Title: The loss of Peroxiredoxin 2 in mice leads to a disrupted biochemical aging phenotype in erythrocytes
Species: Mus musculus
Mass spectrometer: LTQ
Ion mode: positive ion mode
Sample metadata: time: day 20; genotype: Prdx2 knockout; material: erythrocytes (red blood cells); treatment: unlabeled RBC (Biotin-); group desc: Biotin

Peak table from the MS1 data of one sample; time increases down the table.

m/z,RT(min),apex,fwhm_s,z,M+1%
363.3,6.39,2.2e4,5,-,-
237.1,6.39,1.9e4,23,-,-
308.2,6.39,1.8e4,10,-,-
592.8,6.39,8.1e3,4,1,48
468.9,6.40,1.6e4,7,-,-
376.3,6.40,1.2e4,12,-,-
358.6,6.40,9.0e3,3,-,-
278.3,6.40,5.1e4,10,-,-
298.0,6.40,2.8e4,16,-,-
312.0,6.40,2.4e4,9,-,-
154.2,6.40,1.9e4,17,-,-
378.1,6.40,1.2e4,4,-,-
520.0,6.40,7.1e3,2,-,-
183.1,6.41,4.9e4,22,-,-
805.9,6.41,3.0e4,7,-,-
214.1,6.41,2.2e4,18,-,-
431.7,6.41,1.2e4,4,-,-
348.2,6.41,1.1e4,2,-,-
373.6,6.41,1.1e4,5,-,-
418.1,6.41,1.0e4,3,-,-
606.9,6.41,9.3e3,10,-,-
411.0,6.42,6.7e4,3,-,-
136.2,6.42,5.7e4,18,-,-
323.4,6.42,4.9e4,18,-,-
220.0,6.42,2.5e4,19,-,-
253.1,6.42,1.8e4,20,-,-
413.2,6.42,1.7e4,2,-,-
366.1,6.42,1.4e4,3,-,-
303.1,6.42,1.2e4,4,-,-
338.9,6.42,1.1e4,10,-,-
328.2,6.42,1.1e4,6,-,-
444.2,6.42,8.0e3,7,-,-
435.8,6.42,7.6e3,3,-,-
145.1,6.42,2.9e4,29,-,-
370.4,6.42,2.4e4,13,-,-
159.1,6.42,2.4e4,29,-,-
371.2,6.42,1.3e4,14,-,-
311.1,6.43,1.6e4,7,-,-
433.3,6.43,1.1e4,6,-,-
540.2,6.43,9.4e3,9,-,-
428.0,6.43,7.9e3,3,-,-
162.1,6.44,3.4e4,18,-,-
115.2,6.44,2.2e4,30,-,-
116.2,6.44,1.8e4,26,-,-
128.2,6.44,1.5e4,16,-,-
390.4,6.44,1.3e4,4,-,-
170.1,6.44,4.8e4,20,-,-
222.0,6.44,2.5e4,30,-,-
134.2,6.44,2.4e4,19,-,-
117.1,6.44,2.0e4,34,-,-
142.2,6.44,1.2e4,23,-,-
400.3,6.44,1.0e4,7,-,-
381.7,6.44,9.7e3,2,-,-
361.3,6.44,8.2e3,7,-,-
380.4,6.44,7.4e3,2,-,-
144.2,6.45,1.6e4,27,-,-
342.3,6.45,6.7e3,5,-,-
375.4,6.46,2.5e4,8,-,-
369.3,6.46,5.2e4,15,-,-
137.2,6.46,3.6e4,22,-,-
353.4,6.46,1.1e4,6,-,-
347.2,6.46,7.8e3,8,-,-
106.2,6.47,1.1e4,20,-,-
364.2,6.47,1.0e4,2,-,-
357.4,6.47,9.3e3,4,-,-
127.2,6.48,3.5e4,26,-,-
805.0,6.48,2.7e4,4,-,-
126.2,6.48,1.5e4,9,-,-
120.2,6.48,1.2e4,23,-,-
112.2,6.48,7.0e3,4,-,-
432.2,6.48,7.4e3,3,-,-
123.1,6.49,4.7e4,26,-,-
482.8,6.49,1.7e4,9,-,-
132.2,6.49,1.5e4,32,-,-
363.0,6.49,9.6e3,5,-,-
408.3,6.49,8.8e3,3,-,-
805.4,6.50,2.1e4,9,-,-
433.5,6.50,7.4e3,5,-,-
411.1,6.50,4.3e4,4,-,-
118.2,6.50,1.9e4,26,-,-
140.2,6.51,1.7e4,20,-,-
259.1,6.51,1.6e4,5,-,-
131.1,6.52,2.5e4,26,-,-
122.2,6.52,9.1e3,19,-,-
408.7,6.54,1.1e4,2,-,-
390.5,6.54,1.1e4,5,-,-
373.2,6.54,6.9e3,6,-,-
804.5,6.55,1.2e4,5,-,-
273.1,6.55,7.9e3,15,-,-
535.9,6.55,6.9e3,2,-,-
153.1,6.57,3.8e4,40,-,-
133.1,6.58,2.3e4,33,-,-
805.0,6.59,1.7e4,5,1,67
329.9,6.59,1.6e4,9,-,-
410.9,6.61,2.8e4,7,-,-
411.8,6.61,1.8e4,13,-,-
806.3,6.61,8.3e3,2,-,-
111.2,6.62,7.1e3,20,-,-
329.2,6.65,1.1e4,7,-,-
409.2,6.65,1.0e4,4,-,-
113.2,6.66,1.3e4,34,-,-
804.7,6.66,1.1e4,4,-,-
336.2,6.69,6.9e3,2,-,-
410.4,6.69,1.1e4,5,-,-
606.9,6.73,7.7e3,29,1,34
337.0,6.74,1.1e4,4,-,-
259.9,6.82,1.1e4,14,-,-
411.9,6.87,9.0e3,8,1,37
411.6,7.07,8.8e3,4,-,-
370.4,7.07,7.7e3,6,-,-
147.1,7.17,6.4e4,2,-,-
105.1,7.17,4.2e4,2,-,-
129.1,7.17,3.7e4,2,-,-
103.1,7.17,3.4e4,2,-,-
131.1,7.17,3.3e4,2,-,-
120.2,7.17,1.8e4,2,-,-
106.1,7.17,1.2e4,4,-,-
329.4,7.26,8.5e3,10,-,-
411.8,7.27,6.7e3,9,-,-
410.7,7.34,7.8e3,9,-,-
